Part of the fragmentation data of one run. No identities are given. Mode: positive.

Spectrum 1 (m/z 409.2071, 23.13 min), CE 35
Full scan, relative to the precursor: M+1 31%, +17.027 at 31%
ProductMz abundance
231.098   0.18
247.148   0.76
332.147   0.22
337.398   0.32
342.102   0.17
348.973   0.30
352.143   0.29
353.117   0.28
365.195   0.23
370.404   0.17
381.106   0.28
381.966   0.22
382.882   0.17
391.243   1.00
391.961   0.43
392.896   0.35
394.252   0.46
400.060   0.35

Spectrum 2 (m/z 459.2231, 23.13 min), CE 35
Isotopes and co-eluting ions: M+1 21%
ProductMz abundance
175.173   0.29
242.933   0.14
249.189   0.14
270.255   0.16
297.082   0.35
306.231   0.61
373.258   0.70
398.971   0.42
408.714   0.18
413.238   0.25
415.215   0.25
428.961   0.14
431.109   0.17
440.314   0.48
441.170   0.97
442.881   1.00
444.060   0.44
450.095   0.17

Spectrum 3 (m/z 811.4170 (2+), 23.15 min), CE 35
ProductMz abundance
666.019   0.13
680.065   0.49
681.073   0.11
722.373   0.08
723.095   0.07
727.666   0.04
736.556   1.00
737.531   0.20
788.104   0.19
793.176   0.06
794.055   0.04
801.888   0.05
1065.462  0.07
1066.545  0.05
1164.509  0.18
1165.535  0.11
1166.524  0.04
1221.573  0.06

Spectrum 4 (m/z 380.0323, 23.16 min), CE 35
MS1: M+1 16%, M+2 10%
ProductMz abundance
311.859   1.00

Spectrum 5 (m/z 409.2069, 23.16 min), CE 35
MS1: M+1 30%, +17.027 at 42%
ProductMz abundance
235.191   0.15
247.219   0.83
249.154   0.11
263.223   0.12
349.136   0.14
353.046   0.14
362.989   0.27
368.220   0.08
370.753   0.15
381.316   0.16
383.918   0.13
385.174   0.19
388.186   0.20
391.200   1.00
393.027   0.23
393.955   0.28
394.772   0.16
399.899   0.12

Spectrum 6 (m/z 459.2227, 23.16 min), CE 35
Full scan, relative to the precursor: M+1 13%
ProductMz abundance
267.274   0.14
288.252   0.17
297.318   0.15
306.316   0.33
323.050   0.51
330.364   0.13
339.322   0.12
368.091   0.13
373.240   0.15
398.729   0.25
399.412   0.14
413.193   0.29
415.211   0.38
431.212   0.22
440.246   0.20
441.167   0.61
442.968   1.00
444.032   0.18

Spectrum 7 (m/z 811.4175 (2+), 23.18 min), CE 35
ProductMz abundance
666.043   0.22
679.826   0.41
680.564   0.48
722.679   0.23
728.180   0.07
736.325   0.98
737.003   1.00
737.903   0.07
788.117   0.23
793.181   0.11
794.115   0.07
801.856   0.09
994.387   0.08
1065.453  0.09
1066.542  0.07
1164.564  0.27
1165.567  0.15
1221.655  0.08

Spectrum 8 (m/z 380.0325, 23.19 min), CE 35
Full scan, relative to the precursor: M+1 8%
ProductMz abundance
311.932   1.00

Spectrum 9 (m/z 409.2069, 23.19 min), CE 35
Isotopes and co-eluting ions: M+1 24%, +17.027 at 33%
ProductMz abundance
199.146   0.16
202.968   0.17
230.855   0.19
247.213   1.00
322.957   0.18
331.236   0.21
347.210   0.38
348.743   0.21
353.213   0.22
362.903   0.36
364.160   0.32
365.105   0.17
380.745   0.21
391.328   0.98
392.775   0.80
394.051   0.52
395.407   0.18
400.294   0.44

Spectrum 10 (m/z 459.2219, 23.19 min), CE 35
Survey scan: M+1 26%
ProductMz abundance
306.226   0.36
339.044   0.23
357.195   0.07
385.199   0.12
399.054   0.12
401.038   0.09
404.060   0.09
404.775   0.14
412.912   0.07
415.218   0.20
417.836   0.07
426.967   0.11
431.224   0.09
440.489   0.12
441.128   1.00
442.106   0.28
443.106   0.84
443.936   0.18

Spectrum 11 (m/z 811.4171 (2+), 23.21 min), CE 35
ProductMz abundance
665.850   0.05
666.513   0.09
679.788   0.25
680.505   0.30
722.612   0.12
727.750   0.04
736.553   1.00
737.429   0.18
788.100   0.17
789.054   0.06
793.263   0.08
801.706   0.07
994.459   0.04
1065.528  0.08
1164.501  0.17
1165.551  0.11
1221.562  0.06
1222.535  0.05

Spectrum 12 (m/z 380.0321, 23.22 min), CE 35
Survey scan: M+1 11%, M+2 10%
ProductMz abundance
311.921   1.00

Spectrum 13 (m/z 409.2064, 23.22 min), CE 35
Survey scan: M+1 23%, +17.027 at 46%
ProductMz abundance
175.191   0.12
231.262   0.20
247.228   0.68
285.175   0.20
317.076   0.17
332.154   0.18
343.742   0.16
344.891   0.12
353.169   0.14
364.235   0.25
365.039   0.29
377.074   0.14
390.323   0.15
390.994   1.00
392.367   0.16
393.242   0.49
394.414   0.37
400.115   0.15

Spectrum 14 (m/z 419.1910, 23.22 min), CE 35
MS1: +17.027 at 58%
ProductMz abundance
213.001   0.08
257.154   0.43
282.140   0.11
287.087   0.09
299.318   0.10
341.237   0.10
347.194   0.09
350.203   0.09
359.039   0.15
372.962   0.10
374.009   0.13
375.217   0.21
378.164   1.00
391.042   0.10
397.100   0.10
398.024   0.14
401.263   0.34
403.281   0.11

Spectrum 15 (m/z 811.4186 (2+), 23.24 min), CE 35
ProductMz abundance
665.763   0.07
666.547   0.08
680.123   0.48
680.980   0.06
722.604   0.13
736.598   1.00
737.517   0.15
788.042   0.16
793.328   0.09
802.062   0.04
987.495   0.04
994.503   0.04
1065.552  0.07
1066.534  0.05
1164.584  0.16
1165.519  0.11
1221.547  0.06
1222.528  0.05

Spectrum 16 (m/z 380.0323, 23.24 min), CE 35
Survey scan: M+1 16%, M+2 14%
ProductMz abundance
310.001   0.02
311.166   0.12
312.005   1.00

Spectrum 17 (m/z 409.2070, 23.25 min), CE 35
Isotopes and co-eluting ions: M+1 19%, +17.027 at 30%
ProductMz abundance
148.195   0.36
183.096   0.18
195.128   0.53
247.152   0.55
305.209   0.31
305.925   0.22
334.025   0.18
339.327   0.25
347.170   0.21
363.297   0.52
365.435   0.76
366.262   0.67
374.129   0.41
381.158   0.26
390.324   0.26
391.095   1.00
392.979   0.69
394.013   0.78

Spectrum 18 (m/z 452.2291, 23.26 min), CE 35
ProductMz abundance
144.165   0.16
252.213   0.03
270.111   0.44
288.126   1.00

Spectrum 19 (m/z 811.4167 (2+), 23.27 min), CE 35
ProductMz abundance
666.071   0.19
680.082   0.88
681.065   0.19
722.650   0.25
727.682   0.09
736.331   0.86
737.021   1.00
788.115   0.37
793.142   0.11
801.763   0.13
987.699   0.31
994.447   0.09
1042.519  0.15
1065.462  0.12
1164.554  0.29
1165.557  0.16
1221.579  0.11
1222.533  0.08

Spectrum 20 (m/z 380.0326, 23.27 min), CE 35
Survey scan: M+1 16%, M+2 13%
ProductMz abundance
311.910   1.00

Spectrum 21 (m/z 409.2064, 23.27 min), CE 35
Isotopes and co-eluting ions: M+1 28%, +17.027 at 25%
ProductMz abundance
213.086   0.24
244.891   0.47
299.989   0.24
303.307   0.24
323.138   0.27
343.047   0.23
346.942   0.41
353.318   0.52
353.960   0.20
368.991   0.32
374.223   0.23
378.368   0.21
381.085   0.20
390.936   1.00
391.854   0.51
393.103   0.64
393.850   0.32
400.661   0.24

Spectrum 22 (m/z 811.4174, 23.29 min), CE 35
ProductMz abundance
308.160   0.03
665.776   0.07
666.565   0.09
680.095   0.44
681.124   0.11
722.376   0.08
723.065   0.07
727.733   0.03
736.589   1.00
737.511   0.19
782.349   0.03
788.172   0.16
789.123   0.04
793.463   0.10
794.637   0.04
799.094   0.07
801.283   0.03
802.107   0.06

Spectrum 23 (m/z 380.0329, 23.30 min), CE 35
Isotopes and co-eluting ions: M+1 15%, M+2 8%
ProductMz abundance
310.198   0.03
311.877   1.00

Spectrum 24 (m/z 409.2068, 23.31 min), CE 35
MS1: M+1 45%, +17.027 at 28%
ProductMz abundance
231.176   0.32
287.291   0.15
303.332   0.17
310.675   0.17
351.238   0.17
363.234   0.22
366.307   0.17
377.344   0.21
378.342   0.16
379.055   0.21
381.120   0.32
384.304   0.14
387.311   0.19
391.039   1.00
392.002   0.14
392.952   0.60
393.957   0.39
403.225   0.12

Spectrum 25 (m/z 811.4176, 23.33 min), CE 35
ProductMz abundance
279.226   0.04
456.194   0.03
666.060   0.11
680.056   0.44
681.075   0.10
722.623   0.11
727.824   0.05
736.618   1.00
737.480   0.20
758.330   0.03
782.295   0.06
788.228   0.13
789.062   0.03
793.217   0.08
794.076   0.05
799.330   0.08
801.713   0.06
802.533   0.03

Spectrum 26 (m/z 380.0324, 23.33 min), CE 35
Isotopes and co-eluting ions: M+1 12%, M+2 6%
ProductMz abundance
311.915   1.00

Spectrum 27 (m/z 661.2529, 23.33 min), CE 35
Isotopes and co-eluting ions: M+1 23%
ProductMz abundance
359.086   0.07
377.172   0.29
395.068   1.00
413.215   0.26
454.101   0.03
548.996   0.02
557.080   0.04
575.026   0.15
616.258   0.06
617.131   0.67

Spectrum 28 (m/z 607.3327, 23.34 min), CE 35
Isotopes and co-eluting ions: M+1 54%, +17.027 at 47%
ProductMz abundance
363.189   0.07
395.186   1.00
396.267   0.19
547.348   0.04
563.180   0.02
575.236   0.02
588.619   0.02
589.299   0.03

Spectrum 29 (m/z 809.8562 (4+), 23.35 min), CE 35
ProductMz abundance
679.847   0.61
722.500   0.19
736.310   1.00
781.958   0.11
787.942   0.17
949.210   0.12
977.550   0.29
981.034   0.15
987.086   0.94
1013.243  0.14
1019.443  0.14
1041.344  0.15
1042.149  0.53
1046.383  0.13
1047.052  0.15
1065.386  0.15
1164.568  0.25
1221.730  0.16

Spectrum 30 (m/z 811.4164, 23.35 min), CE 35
ProductMz abundance
456.297   0.06
666.087   0.18
667.139   0.06
679.821   0.38
680.472   0.42
722.672   0.20
736.387   0.90
737.025   1.00
782.281   0.14
785.811   0.08
787.986   0.22
788.677   0.12
789.473   0.05
792.999   0.11
794.072   0.07
795.111   0.05
799.017   0.08
801.937   0.07

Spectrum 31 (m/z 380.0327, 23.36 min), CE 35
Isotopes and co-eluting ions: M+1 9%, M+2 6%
ProductMz abundance
311.922   1.00

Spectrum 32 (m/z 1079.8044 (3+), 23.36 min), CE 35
ProductMz abundance
977.880   0.19
987.456   0.33
1007.788  0.11
1013.790  0.24
1019.700  0.22
1023.555  0.33
1024.255  0.11
1025.755  0.19
1040.862  0.14
1047.080  0.28
1056.146  0.17
1064.580  0.17
1423.802  0.12
1466.112  0.23
1466.800  0.20
1471.390  0.32
1480.019  0.84
1480.791  1.00

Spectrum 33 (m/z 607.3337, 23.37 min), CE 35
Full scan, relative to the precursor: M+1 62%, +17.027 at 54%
ProductMz abundance
363.193   0.07
364.275   0.03
395.204   1.00
396.321   0.22
547.361   0.03
575.284   0.02
576.482   0.04
588.861   0.05

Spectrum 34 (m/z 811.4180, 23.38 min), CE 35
ProductMz abundance
666.064   0.13
679.853   0.27
680.518   0.31
722.648   0.15
727.457   0.05
736.574   1.00
737.382   0.15
737.995   0.05
764.957   0.04
778.892   0.04
782.335   0.07
788.132   0.20
788.985   0.05
793.149   0.06
794.610   0.04
795.349   0.04
799.209   0.12
801.682   0.07

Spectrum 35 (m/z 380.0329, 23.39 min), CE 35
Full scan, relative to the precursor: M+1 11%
ProductMz abundance
311.985   1.00

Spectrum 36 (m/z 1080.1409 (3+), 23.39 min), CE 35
ProductMz abundance
977.701   0.17
987.279   0.27
1013.316  0.15
1019.324  0.20
1020.087  0.19
1023.574  0.17
1024.401  0.19
1047.109  0.78
1048.066  0.15
1056.609  0.16
1064.766  0.29
1423.668  0.17
1466.875  0.21
1471.409  0.22
1472.405  0.15
1480.078  0.75
1480.688  1.00
1481.393  0.39

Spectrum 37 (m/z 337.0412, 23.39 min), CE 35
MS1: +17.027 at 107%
ProductMz abundance
105.059   0.07
123.040   0.43
143.943   0.07
163.157   0.04
213.002   0.04
215.069   0.05
235.002   0.02
253.044   0.53
260.973   0.05
272.994   0.03
283.158   0.03
291.146   0.04
301.107   0.06
318.306   0.05
319.020   0.19
320.901   1.00
322.032   0.14
322.867   0.03

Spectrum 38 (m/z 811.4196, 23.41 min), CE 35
ProductMz abundance
279.234   0.04
666.144   0.20
680.076   0.81
681.004   0.20
722.491   0.16
723.183   0.07
727.698   0.06
736.328   0.84
737.006   1.00
737.868   0.05
758.578   0.05
782.273   0.05
788.188   0.29
789.090   0.07
792.555   0.05
793.544   0.14
799.102   0.17
801.687   0.09

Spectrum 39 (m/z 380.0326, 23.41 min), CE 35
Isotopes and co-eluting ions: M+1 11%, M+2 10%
ProductMz abundance
311.882   1.00

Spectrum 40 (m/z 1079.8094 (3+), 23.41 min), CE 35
ProductMz abundance
981.345   0.13
987.096   0.20
987.773   0.12
1017.726  0.11
1019.274  0.11
1019.983  0.32
1023.628  0.28
1046.858  0.31
1056.599  0.19
1058.643  0.12
1064.187  0.11
1064.881  0.20
1423.509  0.14
1466.312  0.17
1471.139  0.21
1471.825  0.21
1479.868  0.66
1480.725  1.00

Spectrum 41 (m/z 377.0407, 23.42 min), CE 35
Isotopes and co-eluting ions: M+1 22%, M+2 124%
ProductMz abundance
307.955   0.38
308.965   1.00
361.087   0.03

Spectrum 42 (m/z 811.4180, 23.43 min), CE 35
ProductMz abundance
308.136   0.02
456.158   0.03
665.774   0.09
666.538   0.06
680.066   0.46
680.987   0.10
722.646   0.10
727.723   0.04
736.589   1.00
737.544   0.15
780.005   0.02
782.063   0.04
788.149   0.18
788.882   0.04
793.271   0.07
794.089   0.05
799.235   0.04
801.697   0.06

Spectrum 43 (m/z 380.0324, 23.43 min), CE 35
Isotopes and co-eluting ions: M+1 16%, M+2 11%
ProductMz abundance
311.256   0.13
311.963   1.00

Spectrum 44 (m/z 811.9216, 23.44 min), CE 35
ProductMz abundance
538.317   0.02
666.393   0.14
680.270   0.47
681.094   0.13
723.033   0.16
728.192   0.06
736.406   0.17
737.089   1.00
738.033   0.08
788.299   0.14
789.010   0.11
793.303   0.06
794.057   0.06
794.865   0.03
799.627   0.02
802.186   0.06

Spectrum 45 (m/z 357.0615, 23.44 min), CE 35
ProductMz abundance
325.008   0.12
339.078   1.00
340.992   0.14

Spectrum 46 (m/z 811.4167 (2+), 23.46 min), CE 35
ProductMz abundance
666.109   0.11
680.109   0.47
681.044   0.07
722.631   0.11
736.583   1.00
737.479   0.18
788.136   0.19
788.957   0.06
793.325   0.07
801.651   0.05
987.262   0.06
987.952   0.07
1042.792  0.08
1065.535  0.06
1164.545  0.16
1165.504  0.10
1221.501  0.07
1222.579  0.05

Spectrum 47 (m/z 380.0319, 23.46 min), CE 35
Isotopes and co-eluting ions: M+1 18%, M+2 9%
ProductMz abundance
311.174   0.08
312.017   1.00

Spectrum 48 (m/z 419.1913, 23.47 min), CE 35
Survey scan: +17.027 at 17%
ProductMz abundance
241.046   0.24
257.145   0.43
259.002   0.11
316.943   0.11
319.138   0.13
353.819   0.14
373.077   0.13
375.045   0.14
377.123   0.12
378.152   1.00
385.693   0.10
387.157   0.12
388.937   0.24
391.084   0.12
396.734   0.15
398.167   0.17
401.188   0.58
403.302   0.68

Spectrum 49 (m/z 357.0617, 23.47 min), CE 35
ProductMz abundance
325.109   0.10
339.024   1.00
340.958   0.13

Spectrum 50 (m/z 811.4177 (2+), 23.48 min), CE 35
ProductMz abundance
665.802   0.06
666.534   0.07
680.113   0.44
680.984   0.10
722.615   0.12
727.646   0.05
736.589   1.00
737.464   0.17
788.175   0.15
789.100   0.04
793.644   0.07
801.780   0.06
987.729   0.06
1065.501  0.06
1066.530  0.04
1164.548  0.15
1165.537  0.09
1221.535  0.06

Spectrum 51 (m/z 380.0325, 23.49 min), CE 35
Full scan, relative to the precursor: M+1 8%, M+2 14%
ProductMz abundance
311.920   1.00

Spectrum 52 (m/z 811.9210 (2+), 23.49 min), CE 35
ProductMz abundance
666.237   0.06
666.902   0.05
679.837   0.06
680.607   0.41
722.799   0.08
728.090   0.04
736.977   1.00
737.983   0.10
788.327   0.15
789.039   0.08
793.811   0.08
802.476   0.05
988.177   0.05
1066.508  0.05
1164.595  0.06
1165.592  0.12
1166.588  0.06
1222.667  0.06

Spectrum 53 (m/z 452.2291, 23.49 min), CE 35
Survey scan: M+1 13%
ProductMz abundance
144.123   0.16
252.156   0.05
270.144   0.46
288.153   1.00

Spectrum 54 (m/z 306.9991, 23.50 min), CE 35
ProductMz abundance
145.121   0.12
157.141   0.17
221.053   0.10
223.008   0.10
247.120   0.17
251.073   0.10
261.029   0.26
263.006   0.50
265.233   0.23
266.083   1.00
279.020   0.24
280.153   0.17
284.073   0.12
289.104   0.50
292.085   0.13
293.026   0.12
297.858   0.10
298.878   0.18

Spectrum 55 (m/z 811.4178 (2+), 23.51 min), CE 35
ProductMz abundance
665.815   0.11
666.508   0.14
680.097   0.65
681.009   0.13
722.633   0.21
736.415   1.00
737.028   0.71
788.078   0.26
789.062   0.07
793.242   0.14
802.075   0.06
994.478   0.07
1042.447  0.07
1065.451  0.10
1164.581  0.22
1165.552  0.14
1221.514  0.08
1222.473  0.07

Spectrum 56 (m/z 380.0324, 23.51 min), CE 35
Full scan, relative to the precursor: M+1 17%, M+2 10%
ProductMz abundance
310.042   0.02
311.891   1.00

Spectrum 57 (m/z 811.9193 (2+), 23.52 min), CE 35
ProductMz abundance
666.234   0.09
667.014   0.04
680.260   0.36
680.899   0.10
681.578   0.05
722.823   0.11
723.664   0.06
728.186   0.05
736.941   1.00
737.998   0.10
788.530   0.16
793.603   0.08
802.131   0.05
1066.519  0.06
1164.707  0.08
1165.635  0.15
1166.552  0.07
1222.660  0.06

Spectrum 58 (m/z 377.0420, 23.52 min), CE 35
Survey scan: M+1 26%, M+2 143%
ProductMz abundance
308.003   0.27
308.992   1.00

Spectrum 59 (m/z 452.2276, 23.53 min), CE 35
ProductMz abundance
144.144   0.16
252.170   0.05
270.090   0.39
288.140   1.00

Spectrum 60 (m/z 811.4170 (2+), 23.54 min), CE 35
ProductMz abundance
665.785   0.06
666.505   0.07
680.060   0.51
680.972   0.10
722.737   0.13
727.895   0.04
736.619   1.00
737.506   0.19
787.857   0.09
788.551   0.11
793.184   0.07
801.781   0.09
987.849   0.04
1065.623  0.07
1164.537  0.13
1165.615  0.09
1221.496  0.07
1222.631  0.05

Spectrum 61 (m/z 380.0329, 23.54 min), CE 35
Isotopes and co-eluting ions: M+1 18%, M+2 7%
ProductMz abundance
311.935   1.00

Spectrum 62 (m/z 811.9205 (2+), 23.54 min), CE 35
ProductMz abundance
666.248   0.11
680.242   0.34
681.029   0.16
722.825   0.10
723.585   0.05
727.863   0.03
736.954   1.00
737.896   0.09
788.418   0.16
789.119   0.08
793.664   0.09
794.481   0.04
802.349   0.09
1066.463  0.06
1164.559  0.06
1165.537  0.14
1166.617  0.05
1222.604  0.05

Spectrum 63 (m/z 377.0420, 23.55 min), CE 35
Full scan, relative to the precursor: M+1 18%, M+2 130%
ProductMz abundance
308.029   0.45
308.946   1.00
361.070   0.02

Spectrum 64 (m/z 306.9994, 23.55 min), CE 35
ProductMz abundance
204.957   0.03
261.056   0.03
265.869   1.00
283.152   0.03
283.795   0.06
289.116   0.04

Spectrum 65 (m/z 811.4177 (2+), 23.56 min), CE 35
ProductMz abundance
666.067   0.22
679.795   0.43
680.500   0.49
722.632   0.23
736.352   1.00
737.069   0.86
788.104   0.31
788.970   0.10
793.576   0.16
801.781   0.11
987.669   0.07
994.351   0.07
1065.481  0.14
1066.481  0.09
1164.466  0.27
1165.514  0.14
1221.567  0.09
1222.606  0.07

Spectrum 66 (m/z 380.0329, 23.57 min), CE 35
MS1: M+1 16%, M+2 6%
ProductMz abundance
311.921   1.00

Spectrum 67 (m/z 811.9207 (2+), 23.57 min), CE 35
ProductMz abundance
666.286   0.14
680.256   0.42
681.058   0.19
723.045   0.17
728.132   0.06
736.789   1.00
737.531   0.38
788.590   0.21
793.417   0.04
794.053   0.09
802.163   0.10
995.402   0.05
1065.491  0.04
1066.489  0.08
1164.588  0.08
1165.550  0.18
1166.581  0.05
1222.574  0.08

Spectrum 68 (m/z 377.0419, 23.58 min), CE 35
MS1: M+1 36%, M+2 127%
ProductMz abundance
308.026   0.35
308.991   1.00

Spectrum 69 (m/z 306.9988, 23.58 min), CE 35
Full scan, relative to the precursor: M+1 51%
ProductMz abundance
145.070   0.37
157.012   0.23
173.055   0.15
183.949   0.15
205.033   0.30
244.170   0.10
246.974   0.15
251.080   0.09
262.925   0.15
265.317   0.25
266.035   1.00
279.020   0.12
280.027   0.12
283.859   0.08
288.114   0.12
289.073   0.34
290.986   0.08
292.034   0.14

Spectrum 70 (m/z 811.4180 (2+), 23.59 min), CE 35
ProductMz abundance
665.879   0.09
666.627   0.07
680.121   0.46
680.988   0.08
722.659   0.15
727.687   0.05
736.603   1.00
737.454   0.15
787.833   0.10
788.602   0.12
793.351   0.09
801.691   0.07
994.543   0.04
1065.527  0.07
1066.525  0.04
1164.581  0.16
1165.553  0.10
1221.537  0.06

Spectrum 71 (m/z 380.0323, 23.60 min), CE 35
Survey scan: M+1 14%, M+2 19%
ProductMz abundance
311.260   0.08
311.961   1.00

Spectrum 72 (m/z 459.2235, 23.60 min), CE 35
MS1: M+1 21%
ProductMz abundance
175.217   0.13
293.043   0.08
297.242   0.12
306.172   0.11
311.145   0.08
329.004   0.24
378.694   0.08
399.008   0.13
403.112   0.08
413.031   0.11
415.031   0.15
423.270   0.15
428.521   0.08
429.159   0.08
439.233   0.07
440.976   0.73
442.956   1.00
444.267   0.14

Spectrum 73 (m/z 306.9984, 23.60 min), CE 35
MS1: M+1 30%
ProductMz abundance
145.078   1.00
157.091   0.44
173.083   0.45
184.102   0.60
204.972   0.62
221.273   0.21
246.969   0.24
248.854   0.20
260.125   0.20
262.864   0.25
265.165   0.40
266.006   0.59
277.055   0.23
279.333   0.33
288.187   0.31
289.114   0.92
290.789   0.25
292.338   0.32

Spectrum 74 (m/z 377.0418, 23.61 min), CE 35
ProductMz abundance
307.969   0.32
308.956   1.00

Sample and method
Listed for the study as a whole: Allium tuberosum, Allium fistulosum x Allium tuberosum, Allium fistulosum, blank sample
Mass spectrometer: LTQ-FT (Thermo Fisher Scientific)
Sample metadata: organism: Allium tuberosum; cultivar: Kinumidori; tissue: leaf
Data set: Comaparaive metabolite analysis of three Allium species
